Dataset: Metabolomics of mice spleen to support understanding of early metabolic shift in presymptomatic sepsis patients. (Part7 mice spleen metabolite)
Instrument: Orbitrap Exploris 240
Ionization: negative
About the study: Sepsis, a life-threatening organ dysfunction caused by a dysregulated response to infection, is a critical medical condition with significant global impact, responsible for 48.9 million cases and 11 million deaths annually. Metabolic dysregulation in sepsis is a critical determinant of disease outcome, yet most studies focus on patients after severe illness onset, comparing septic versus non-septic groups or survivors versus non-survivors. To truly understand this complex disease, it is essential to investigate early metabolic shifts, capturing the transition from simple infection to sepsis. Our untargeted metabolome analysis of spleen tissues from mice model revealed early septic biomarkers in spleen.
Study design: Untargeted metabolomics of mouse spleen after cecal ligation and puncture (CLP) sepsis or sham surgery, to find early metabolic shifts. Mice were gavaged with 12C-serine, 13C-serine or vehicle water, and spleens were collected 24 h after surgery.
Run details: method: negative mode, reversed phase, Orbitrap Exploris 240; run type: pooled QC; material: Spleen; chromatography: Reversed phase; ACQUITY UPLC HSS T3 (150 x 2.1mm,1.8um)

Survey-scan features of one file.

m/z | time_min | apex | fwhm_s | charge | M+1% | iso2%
229.119 | 6.20 | 1.1e5 | 3 | - | - | -
330.983 | 6.20 | 1.0e5 | 3 | - | - | -
538.235 | 6.20 | 9.8e4 | 3 | - | - | -
523.220 | 6.20 | 9.4e4 | 5 | - | - | -
304.047 | 6.20 | 8.1e4 | 3 | - | - | -
336.157 | 6.20 | 7.8e4 | 5 | - | - | -
279.951 | 6.20 | 7.0e4 | 3 | - | - | -
970.023 | 6.20 | 6.9e4 | 3 | - | - | -
710.363 | 6.20 | 6.8e4 | 3 | - | - | -
236.106 | 6.20 | 6.7e4 | 4 | - | - | -
403.021 | 6.20 | 5.9e4 | 3 | - | - | -
362.978 | 6.20 | 5.9e4 | 3 | - | - | -
775.326 | 6.20 | 5.7e4 | 3 | - | - | -
554.147 | 6.21 | 4.4e5 | 3 | 1 | 37 | -
399.189 | 6.21 | 4.0e5 | 3 | 1 | 18 | -
590.124 | 6.21 | 3.7e5 | 3 | 1 | 30 | 36
354.007 | 6.21 | 3.7e5 | 3 | - | - | -
584.158 | 6.21 | 3.3e5 | 3 | - | - | -
370.002 | 6.21 | 2.8e5 | 4 | 1 | 27 | 39
333.107 | 6.21 | 2.0e5 | 3 | - | - | -
620.135 | 6.21 | 1.8e5 | 3 | 1 | 46 | -
355.015 | 6.21 | 1.6e5 | 3 | - | - | -
389.984 | 6.21 | 1.5e5 | 3 | - | - | -
325.005 | 6.21 | 1.4e5 | 3 | - | - | -
356.004 | 6.21 | 1.4e5 | 3 | - | - | -
568.299 | 6.21 | 1.4e5 | 3 | 1 | 37 | -
390.992 | 6.21 | 1.1e5 | 3 | - | - | -
367.044 | 6.21 | 1.1e5 | 3 | - | - | -
391.981 | 6.21 | 1.0e5 | 3 | - | - | -
349.101 | 6.21 | 1.0e5 | 3 | - | - | -
328.116 | 6.21 | 9.4e4 | 3 | - | - | -
360.042 | 6.21 | 9.0e4 | 3 | - | - | -
361.971 | 6.21 | 7.7e4 | 3 | - | - | -
494.274 | 6.21 | 7.0e4 | 3 | - | - | -
334.026 | 6.21 | 6.2e4 | 3 | - | - | -
433.031 | 6.21 | 6.0e4 | 3 | - | - | -
350.097 | 6.21 | 5.7e4 | 3 | - | - | -
538.289 | 6.22 | 4.7e5 | 3 | 1 | 33 | -
129.056 | 6.22 | 3.4e5 | 3 | - | - | -
386.155 | 6.22 | 3.3e5 | 3 | - | - | -
316.152 | 6.22 | 2.8e5 | 4 | - | - | -
259.130 | 6.22 | 2.5e5 | 3 | - | - | -
514.214 | 6.22 | 2.0e5 | 3 | - | - | -
436.197 | 6.22 | 1.7e5 | 3 | 1 | 23 | -
562.214 | 6.22 | 1.7e5 | 3 | - | - | -
484.197 | 6.22 | 1.5e5 | 3 | - | - | -
542.283 | 6.22 | 1.1e5 | 3 | - | - | -
601.768 | 6.22 | 1.0e5 | 2 | - | - | -
511.216 | 6.22 | 9.9e4 | 3 | - | - | -
463.219 | 6.22 | 9.9e4 | 3 | - | - | -
400.220 | 6.22 | 9.2e4 | 2 | - | - | -
308.139 | 6.22 | 9.1e4 | 3 | - | - | -
400.013 | 6.22 | 7.1e4 | 3 | - | - | -
470.310 | 6.22 | 7.1e4 | 2 | - | - | -
340.146 | 6.22 | 5.7e4 | 3 | - | - | -
392.183 | 6.23 | 2.9e5 | 3 | - | - | -
416.165 | 6.23 | 1.8e5 | 4 | 1 | 20 | -
330.167 | 6.23 | 1.5e5 | 4 | - | - | -
747.369 | 6.23 | 1.3e5 | 3 | 1 | 45 | -
338.149 | 6.23 | 1.2e5 | 5 | - | - | -
380.146 | 6.23 | 1.2e5 | 3 | - | - | -
790.390 | 6.24 | 4.0e5 | 3 | 1 | 40 | 11
501.218 | 6.24 | 3.4e5 | 2 | - | - | -
135.902 | 6.24 | 3.1e5 | 7 | - | - | -
423.202 | 6.24 | 2.2e5 | 3 | - | - | -
302.172 | 6.24 | 1.3e5 | 4 | - | - | -
450.221 | 6.24 | 1.1e5 | 3 | - | - | -
387.225 | 6.24 | 9.1e4 | 3 | - | - | -
373.209 | 6.24 | 8.3e4 | 3 | - | - | -
450.150 | 6.24 | 6.5e4 | 4 | - | - | -
425.198 | 6.24 | 6.0e4 | 3 | - | - | -
225.897 | 6.25 | 3.6e5 | 7 | - | - | -
406.050 | 6.25 | 1.9e5 | 3 | - | - | -
322.141 | 6.25 | 1.7e5 | 3 | - | - | -
498.341 | 6.25 | 1.4e5 | 3 | - | - | -
331.142 | 6.25 | 1.4e5 | 3 | - | - | -
375.121 | 6.25 | 9.7e4 | 3 | - | - | -
396.021 | 6.25 | 8.9e4 | 3 | - | - | -
288.157 | 6.25 | 7.6e4 | 3 | - | - | -
391.199 | 6.25 | 7.5e4 | 2 | - | - | -
322.118 | 6.25 | 6.7e4 | 3 | - | - | -
400.134 | 6.25 | 6.5e4 | 3 | - | - | -
393.200 | 6.25 | 5.9e4 | 3 | - | - | -
444.197 | 6.26 | 3.0e5 | 3 | 1 | 16 | -
366.180 | 6.26 | 2.4e5 | 3 | - | - | -
341.183 | 6.26 | 2.2e5 | 3 | 1 | 13 | -
312.193 | 6.26 | 1.3e5 | 3 | - | - | -
389.183 | 6.26 | 1.1e5 | 3 | - | - | -
387.189 | 6.26 | 1.0e5 | 3 | - | - | -
392.031 | 6.26 | 8.7e4 | 3 | - | - | -
407.107 | 6.26 | 8.0e4 | 3 | - | - | -
217.866 | 6.26 | 7.9e4 | 6 | - | - | -
275.104 | 6.26 | 7.8e4 | 3 | - | - | -
382.175 | 6.26 | 7.7e4 | 3 | - | - | -
376.209 | 6.26 | 7.4e4 | 3 | - | - | -
368.177 | 6.26 | 7.3e4 | 3 | - | - | -
458.299 | 6.27 | 1.6e5 | 3 | - | - | -
805.926 | 6.27 | 1.5e5 | 3 | 2 | 90 | -
814.350 | 6.27 | 1.5e5 | 2 | - | - | -
429.236 | 6.27 | 9.2e4 | 3 | - | - | -
553.300 | 6.27 | 6.4e4 | 5 | - | - | -
164.072 | 6.29 | 2.0e5 | 3 | - | - | -
301.081 | 6.29 | 1.4e5 | 3 | - | - | -
525.269 | 6.29 | 1.3e5 | 3 | 1 | 23 | -
644.305 | 6.29 | 9.9e4 | 3 | - | - | -
672.365 | 6.29 | 9.1e4 | 3 | - | - | -
777.860 | 6.29 | 7.7e4 | 4 | - | - | -
314.172 | 6.29 | 6.5e4 | 6 | - | - | -
372.214 | 6.30 | 2.9e5 | 3 | - | - | -
358.198 | 6.30 | 2.8e5 | 3 | - | - | -
102.949 | 6.30 | 2.8e5 | 7 | - | - | -
311.943 | 6.30 | 2.6e5 | 2 | - | - | -
414.186 | 6.30 | 1.4e5 | 4 | - | - | -
298.177 | 6.30 | 1.1e5 | 7 | - | - | -
387.139 | 6.30 | 1.0e5 | 3 | - | - | -
332.165 | 6.30 | 9.6e4 | 3 | - | - | -
820.433 | 6.30 | 9.4e4 | 5 | 2 | 103 | -
513.341 | 6.30 | 8.5e4 | 3 | - | - | -
605.294 | 6.30 | 7.9e4 | 3 | - | - | -
449.252 | 6.30 | 6.6e4 | 3 | - | - | -
344.219 | 6.31 | 4.1e5 | 3 | - | - | -
300.193 | 6.31 | 3.6e5 | 4 | 1 | 13 | -
503.309 | 6.31 | 1.4e5 | 2 | - | - | -
450.095 | 6.31 | 1.1e5 | 3 | - | - | -
542.244 | 6.31 | 6.6e4 | 3 | - | - | -
354.021 | 6.32 | 4.3e5 | 5 | - | - | -
355.028 | 6.32 | 2.5e5 | 4 | 1 | 19 | 61
346.198 | 6.32 | 2.2e5 | 3 | - | - | -
358.083 | 6.32 | 1.6e5 | 3 | - | - | -
336.170 | 6.32 | 1.2e5 | 8 | - | - | -
556.298 | 6.32 | 1.1e5 | 2 | - | - | -
318.044 | 6.32 | 1.1e5 | 4 | - | - | -
428.288 | 6.32 | 8.8e4 | 4 | - | - | -
442.066 | 6.32 | 8.2e4 | 5 | - | - | -
377.027 | 6.32 | 7.1e4 | 3 | - | - | -
778.928 | 6.32 | 6.4e4 | 4 | - | - | -
357.214 | 6.32 | 6.3e4 | 5 | - | - | -
297.143 | 6.33 | 4.9e5 | 4 | 1 | 14 | -
513.238 | 6.33 | 4.7e5 | 3 | - | - | -
230.153 | 6.33 | 4.5e5 | 3 | - | - | -
319.052 | 6.33 | 4.5e5 | 4 | 1 | 14 | 35
481.301 | 6.33 | 3.9e5 | 3 | - | - | -
512.230 | 6.33 | 3.4e5 | 3 | - | - | -
370.084 | 6.33 | 3.2e5 | 3 | 1 | 20 | 69
515.239 | 6.33 | 3.0e5 | 3 | - | - | -
185.166 | 6.33 | 2.8e5 | 3 | - | - | -
356.017 | 6.33 | 2.7e5 | 4 | - | - | -
328.073 | 6.33 | 2.7e5 | 4 | - | - | -
397.068 | 6.33 | 2.3e5 | 3 | - | - | -
556.241 | 6.33 | 2.1e5 | 3 | - | - | -
475.011 | 6.33 | 2.0e5 | 3 | - | - | -
265.133 | 6.33 | 2.0e5 | 4 | - | - | -
345.125 | 6.33 | 1.8e5 | 3 | - | - | -
536.309 | 6.33 | 1.8e5 | 3 | - | - | -
365.130 | 6.33 | 1.6e5 | 3 | - | - | -
689.400 | 6.33 | 1.6e5 | 3 | 1 | 48 | -
546.212 | 6.33 | 1.5e5 | 3 | - | - | -
274.120 | 6.33 | 1.4e5 | 3 | - | - | -
571.214 | 6.33 | 1.1e5 | 3 | 1 | 55 | -
359.113 | 6.33 | 1.1e5 | 3 | - | - | -
314.134 | 6.33 | 1.0e5 | 3 | - | - | -
415.220 | 6.33 | 9.9e4 | 4 | - | - | -
480.208 | 6.33 | 9.9e4 | 3 | - | - | -
529.282 | 6.33 | 9.8e4 | 3 | - | - | -
387.056 | 6.33 | 9.6e4 | 4 | - | - | -
626.224 | 6.33 | 9.4e4 | 3 | 1 | 50 | -
342.122 | 6.33 | 9.2e4 | 3 | - | - | -
362.054 | 6.33 | 9.1e4 | 4 | - | - | -
333.077 | 6.33 | 8.4e4 | 3 | - | - | -
352.151 | 6.33 | 8.4e4 | 3 | - | - | -
465.056 | 6.33 | 7.7e4 | 3 | - | - | -
306.146 | 6.33 | 7.5e4 | 3 | - | - | -
517.237 | 6.33 | 7.4e4 | 3 | - | - | -
312.078 | 6.33 | 7.0e4 | 3 | - | - | -
203.087 | 6.33 | 6.9e4 | 4 | - | - | -
273.163 | 6.33 | 6.8e4 | 3 | - | - | -
255.152 | 6.33 | 6.1e4 | 3 | - | - | -
327.085 | 6.33 | 5.7e4 | 3 | - | - | -
89.024 | 6.34 | 4.0e5 | 69 | - | - | -
523.314 | 6.34 | 2.6e5 | 3 | - | - | -
314.209 | 6.34 | 2.4e5 | 3 | - | - | -
576.225 | 6.34 | 1.7e5 | 3 | 1 | 60 | -
608.367 | 6.34 | 1.6e5 | 3 | - | - | -
596.304 | 6.34 | 9.2e4 | 3 | - | - | -
118.993 | 6.34 | 9.1e4 | 65 | - | - | -
438.073 | 6.34 | 6.9e4 | 4 | - | - | -
342.058 | 6.34 | 6.5e4 | 3 | - | - | -
542.999 | 6.34 | 6.5e4 | 3 | - | - | -
487.011 | 6.34 | 5.8e4 | 3 | - | - | -
727.336 | 6.35 | 3.0e5 | 3 | 2 | 77 | -
834.401 | 6.35 | 1.9e5 | 3 | 2 | 113 | -
859.444 | 6.35 | 1.6e5 | 3 | 2 | 90 | -
560.367 | 6.35 | 1.5e5 | 3 | - | - | -
290.115 | 6.36 | 5.1e5 | 3 | 1 | 14 | -
165.019 | 6.36 | 3.5e5 | 5 | 1 | 11 | -
691.817 | 6.36 | 3.2e5 | 3 | 2 | 62 | -
121.029 | 6.36 | 1.6e5 | 5 | - | - | -
239.903 | 6.36 | 1.4e5 | 56 | - | - | -
328.188 | 6.36 | 7.2e4 | 3 | - | - | -
380.183 | 6.36 | 6.3e4 | 3 | - | - | -
